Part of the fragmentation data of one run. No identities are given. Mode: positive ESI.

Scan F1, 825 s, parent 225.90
71.54   326
74.20   233
85.20   239
90.84   244
97.92   201
100.89   337
101.90   223
120.90   478
120.90   228
120.91   282
122.91   261
134.89   288
138.90   999
138.92   244
153.90   233
156.90   483
158.90   201
160.84   288
160.87   244
161.86   223
162.93   250
163.84   206
166.89   288
174.91   233
184.89   201
208.82   201
212.92   212
214.97   217

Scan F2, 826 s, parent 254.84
101.91   490
120.90   423
127.03   394
140.07   461
146.85   528
148.95   480
156.91   577
165.93   528
168.85   461
174.91   423
177.05   500
183.83   403
185.84   490
186.85   519
190.87   519
190.89   394
198.84   711
201.83   615
216.85   692
218.84   451
233.81   471
234.85   845
234.89   577
239.85   413
240.83   596
248.82   999
252.84   663
252.88   451

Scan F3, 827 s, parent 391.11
89.03   302
97.88   316
148.96   999
191.82   323
233.82   381
242.77   331
254.81   273
260.84   280
279.75   280
283.75   259
292.23   295
295.28   345
298.73   374
303.04   266
304.79   460
305.75   273
311.74   302
319.77   410
330.73   259
333.13   402
336.74   359
336.77   266
338.71   417
349.20   367
350.04   359
352.68   424
356.72   481
366.73   402

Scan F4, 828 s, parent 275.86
95.83   339
134.88   207
158.86   221
159.04   212
160.84   207
160.92   207
163.04   184
169.85   226
170.90   221
172.52   240
174.91   212
179.27   184
180.84   264
183.84   353
193.82   198
195.82   245
198.84   608
200.85   250
216.85   999
217.85   405
218.84   207
224.47   198
229.81   273
230.83   217
234.85   575
239.83   240
244.31   189
272.81   254

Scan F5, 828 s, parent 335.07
100.41   350
143.93   328
176.94   357
188.87   328
189.99   371
191.99   400
196.33   300
221.83   364
224.03   357
228.77   321
253.75   121
258.78   507
259.78   300
269.80   278
273.86   235
276.79   685
276.89   350
290.77   300
292.79   214
294.79   999
295.79   264
296.79   243
306.72   250
307.00   378
312.79   521
317.80   257
318.78   264
333.08   293

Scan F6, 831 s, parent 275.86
130.25   179
130.91   161
130.95   186
131.18   147
134.27   154
167.85   322
168.86   172
170.96   161
176.61   151
183.86   182
185.63   147
191.85   221
195.82   154
198.84   238
201.86   154
202.38   179
203.85   182
215.57   172
216.84   287
217.84   151
218.84   151
234.85   999
235.85   154
236.84   165
239.86   151
242.80   168
252.85   186
274.20   154

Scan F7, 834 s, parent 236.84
91.02   486
107.05   416
118.18   389
123.88   407
125.69   460
127.02   521
138.90   398
140.93   469
142.03   371
144.90   371
148.95   398
150.89   389
153.40   557
155.91   380
156.91   380
172.87   416
174.85   557
174.91   424
193.87   548
194.84   362
195.93   389
200.85   521
213.34   477
216.84   999
217.84   371
224.74   460
230.84   380
234.84   822

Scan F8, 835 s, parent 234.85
46.31   239
57.49   239
97.95   294
128.22   172
129.52   183
138.91   305
140.86   244
154.87   200
156.91   339
163.94   294
167.84   272
168.85   289
172.87   194
191.33   261
193.82   244
196.92   211
197.63   316
198.85   289
200.07   244
200.96   311
204.85   172
212.85   294
216.84   427
217.83   216
218.84   200
218.86   172
229.02   189
234.85   999

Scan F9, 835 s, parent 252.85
53.57   210
60.61   196
97.13   187
97.95   214
109.67   156
121.34   165
133.90   161
143.88   259
171.87   214
174.89   170
174.91   263
178.33   187
178.87   250
182.86   187
183.83   178
184.88   178
196.94   205
198.85   187
213.83   459
216.84   749
217.84   232
229.35   227
231.51   183
232.83   187
234.85   999
235.85   187
250.76   192
252.84   170

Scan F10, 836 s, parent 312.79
52.37   214
88.69   173
126.99   301
154.86   173
158.85   224
191.82   173
213.33   209
214.96   321
221.83   245
225.90   240
228.92   189
229.34   290
229.82   250
232.81   184
242.81   224
245.79   194
249.33   270
252.79   189
258.78   576
260.78   194
261.77   285
275.78   265
276.78   229
277.77   260
282.79   184
290.78   173
294.79   999
312.79   194

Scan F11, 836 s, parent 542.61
258.29   566
312.82   777
330.33   455
339.33   866
348.32   544
350.71   433
368.30   599
369.30   400
370.75   322
370.82   311
372.75   411
374.39   333
375.85   344
376.31   389
386.30   611
395.32   999
395.82   444
399.65   400
405.68   377
410.62   311
412.65   355
416.63   400
424.65   322
442.29   377
442.80   389
446.69   366
451.29   577
482.54   344

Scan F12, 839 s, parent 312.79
62.09   450
108.03   472
133.64   527
147.76   395
153.29   428
156.82   406
158.86   582
174.95   483
196.85   417
210.79   483
214.84   461
216.34   505
217.31   527
230.62   692
231.86   582
233.80   417
234.86   461
237.31   571
239.82   428
243.77   406
254.76   582
258.77   538
258.79   417
259.79   494
276.78   560
279.21   406
294.79   999
296.78   483

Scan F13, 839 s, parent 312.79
111.30   361
131.22   307
136.86   277
139.01   338
140.86   353
185.82   315
205.81   261
213.86   438
216.02   400
216.46   361
232.32   330
234.85   284
242.83   377
252.72   346
255.77   338
258.78   446
261.32   369
269.80   323
271.77   407
271.82   392
276.78   607
278.78   607
282.77   269
285.04   392
286.82   369
294.79   999
296.79   400
312.79   538

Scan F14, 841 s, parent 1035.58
68.40   105
84.62   152
114.99   999
148.77   26
334.13   120
938.32   68
943.59   434
943.66   78
944.59   340
945.59   146

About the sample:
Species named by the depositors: Bryozoans and Tunicates
MS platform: maXis
Preparation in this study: Extracted with ethyl acetate and methanol; UPLC-MS/MS on a Bruker maXis qTOF.
Study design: Benthic interaction samples (mostly bryozoans and tunicates) were collected from ARMS plates in Moorea.
This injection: setting: ARMS plates, Moorea, Pacific Ocean; method: UPLC-MS/MS qTOF maXis; extract: ethyl acetate and methanol
Title: Moorea Interactions 2014 UPLC-MS/MS qTOF Maxis
Keywords: Test complete submission
